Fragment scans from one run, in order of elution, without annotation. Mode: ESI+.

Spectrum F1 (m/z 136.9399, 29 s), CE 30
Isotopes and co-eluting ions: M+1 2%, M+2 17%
137.0459[100]
137.1068[8]
137.0704[7]
137.0957[4]

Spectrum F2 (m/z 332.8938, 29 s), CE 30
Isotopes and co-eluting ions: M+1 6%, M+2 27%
136.9402[100]
234.8340[4]
56.9341[2]
176.8753[2]

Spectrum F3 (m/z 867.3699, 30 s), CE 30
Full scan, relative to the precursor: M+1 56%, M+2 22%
453.1672[100]

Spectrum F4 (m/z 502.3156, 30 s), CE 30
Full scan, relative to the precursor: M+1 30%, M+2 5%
88.1128[100]
385.3377[3]
382.9351[2]
86.0970[2]
176.8361[2]

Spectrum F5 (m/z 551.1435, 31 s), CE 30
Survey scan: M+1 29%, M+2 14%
453.1649[100]
530.8845[47]
306.9861[40]
246.1374[33]
78.0018[33]
58.0764[30]

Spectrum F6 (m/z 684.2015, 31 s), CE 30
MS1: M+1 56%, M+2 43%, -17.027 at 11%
359.0251[100]
401.6689[62]
611.6900[58]
283.7013[54]
183.2011[54]
234.2871[51]
134.1765[46]
119.1066[46]

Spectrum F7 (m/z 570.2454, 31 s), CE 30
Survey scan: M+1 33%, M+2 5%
156.0421[100]
91.5518[12]
109.6661[8]
91.5567[8]
254.8717[7]
118.7930[7]
465.7956[7]
150.5732[7]
109.7389[7]
86.6423[6]

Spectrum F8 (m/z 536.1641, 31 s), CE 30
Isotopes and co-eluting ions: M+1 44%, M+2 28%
299.0612[100]
167.0553[17]
196.0175[17]
512.2789[15]
184.0739[15]
90.0651[12]

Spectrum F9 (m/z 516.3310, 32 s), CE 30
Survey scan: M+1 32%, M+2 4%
102.1282[100]
184.1043[8]
159.1038[8]
117.8543[6]
90.9510[6]

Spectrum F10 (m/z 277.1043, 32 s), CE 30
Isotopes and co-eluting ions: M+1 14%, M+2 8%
277.1050[100]
174.1125[61]
112.8963[42]
231.0734[41]
249.2241[40]

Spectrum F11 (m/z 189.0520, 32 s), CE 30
130.0862[100]
84.0814[57]
121.0408[31]
69.9270[26]

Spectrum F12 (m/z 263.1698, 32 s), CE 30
161.0654[100]
179.0766[94]
119.0196[90]
137.0293[37]
101.0089[28]
182.8580[23]
230.0290[22]
201.8978[22]
174.8918[20]
163.0838[19]

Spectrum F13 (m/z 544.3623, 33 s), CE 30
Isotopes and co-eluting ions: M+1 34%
130.1590[100]
302.1624[28]
389.9549[26]
51.0338[19]

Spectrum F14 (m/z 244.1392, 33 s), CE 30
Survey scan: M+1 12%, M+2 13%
119.0192[100]
161.0659[83]
142.0349[64]
179.0765[58]
137.0296[31]
101.0089[29]
160.0455[20]
179.0406[7]
124.0250[7]
161.0290[6]

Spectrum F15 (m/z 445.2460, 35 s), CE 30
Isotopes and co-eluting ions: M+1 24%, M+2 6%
59.0614[100]
91.5540[33]
85.7941[17]
105.1393[14]
71.7231[13]
101.0323[13]

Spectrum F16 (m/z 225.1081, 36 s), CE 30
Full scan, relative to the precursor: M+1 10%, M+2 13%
142.0350[100]
119.0192[71]
161.0659[36]
160.0455[34]
137.0296[24]
179.0763[23]
101.0090[16]
124.0250[10]
121.1197[2]
109.9056[2]

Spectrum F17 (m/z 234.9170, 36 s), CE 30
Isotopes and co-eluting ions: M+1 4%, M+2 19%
136.9403[100]
111.2118[20]
118.2984[19]
191.2367[17]
71.1140[16]
72.4317[14]

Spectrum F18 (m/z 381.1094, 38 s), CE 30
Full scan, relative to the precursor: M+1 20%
99.6050[100]
79.8944[82]
112.0227[73]
118.4623[65]
55.3568[65]
60.6351[64]
55.6885[59]

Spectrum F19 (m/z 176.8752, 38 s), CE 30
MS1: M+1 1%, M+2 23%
176.8755[100]
91.5559[9]
118.0869[8]
91.5510[8]
70.5233[6]

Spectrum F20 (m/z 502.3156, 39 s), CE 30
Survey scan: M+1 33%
88.1129[100]
310.0005[16]
165.9992[16]
162.9650[16]
463.1351[15]
203.8786[15]
123.1511[15]
113.9843[14]
228.0703[14]

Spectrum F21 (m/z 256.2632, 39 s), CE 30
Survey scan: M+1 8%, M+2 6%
91.5557[100]
256.2639[57]
254.4541[47]
186.7195[45]
92.6825[42]
56.6178[41]
51.5423[39]
77.2750[38]
69.9981[37]
55.5999[33]

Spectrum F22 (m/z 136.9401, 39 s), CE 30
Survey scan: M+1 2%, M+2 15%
95.0861[100]

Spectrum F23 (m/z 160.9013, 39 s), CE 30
160.9015[100]
136.4384[20]
100.7547[18]
107.2026[18]
109.8382[16]
50.9622[15]
66.2717[15]
53.2848[14]

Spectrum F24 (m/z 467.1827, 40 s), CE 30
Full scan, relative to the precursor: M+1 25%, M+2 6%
91.5532[100]
194.2256[50]
189.4781[46]
116.2650[40]
56.9468[38]
107.7290[37]
66.3752[34]
53.5582[33]

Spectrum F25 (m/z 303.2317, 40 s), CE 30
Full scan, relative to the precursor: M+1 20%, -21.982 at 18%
91.5552[100]
303.2316[68]
91.5500[54]
281.9306[40]
58.9278[36]
64.7557[32]
66.2839[31]
79.6315[31]

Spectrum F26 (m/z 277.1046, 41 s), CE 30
174.1129[100]
100.0759[52]
240.8358[47]
157.0503[46]
57.9156[45]
129.0604[43]
177.0857[39]
84.9037[34]
58.0650[34]

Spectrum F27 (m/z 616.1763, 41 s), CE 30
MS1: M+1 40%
616.1752[100]
557.1591[73]
600.4111[35]
445.9507[28]
156.0455[27]
149.8576[26]
66.9086[21]

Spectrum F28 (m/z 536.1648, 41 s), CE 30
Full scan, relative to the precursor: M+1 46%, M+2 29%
299.0606[100]
167.0560[31]
402.0003[29]
342.0476[28]
205.1904[26]

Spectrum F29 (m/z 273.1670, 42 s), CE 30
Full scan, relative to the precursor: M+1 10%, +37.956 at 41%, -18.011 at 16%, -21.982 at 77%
273.1665[100]
91.5518[23]
83.6838[13]
118.7611[11]
65.6609[10]
52.0149[10]

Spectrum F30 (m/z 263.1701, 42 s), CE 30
119.0191[100]
161.0659[94]
179.0768[64]
91.5526[53]
209.6391[35]
102.2190[30]
130.2270[28]
70.1666[28]
150.2981[27]
175.5912[26]

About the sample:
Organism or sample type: Homo sapiens
Acquired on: Thermo Q Exactive Orbitrap
Material: whole blood
Method: reversed-phase C18, positive mode
Clinical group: maple syrup urine disease
Extract: methanol
Sample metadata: sample source: Whole blood; disease state: MSUD
Project: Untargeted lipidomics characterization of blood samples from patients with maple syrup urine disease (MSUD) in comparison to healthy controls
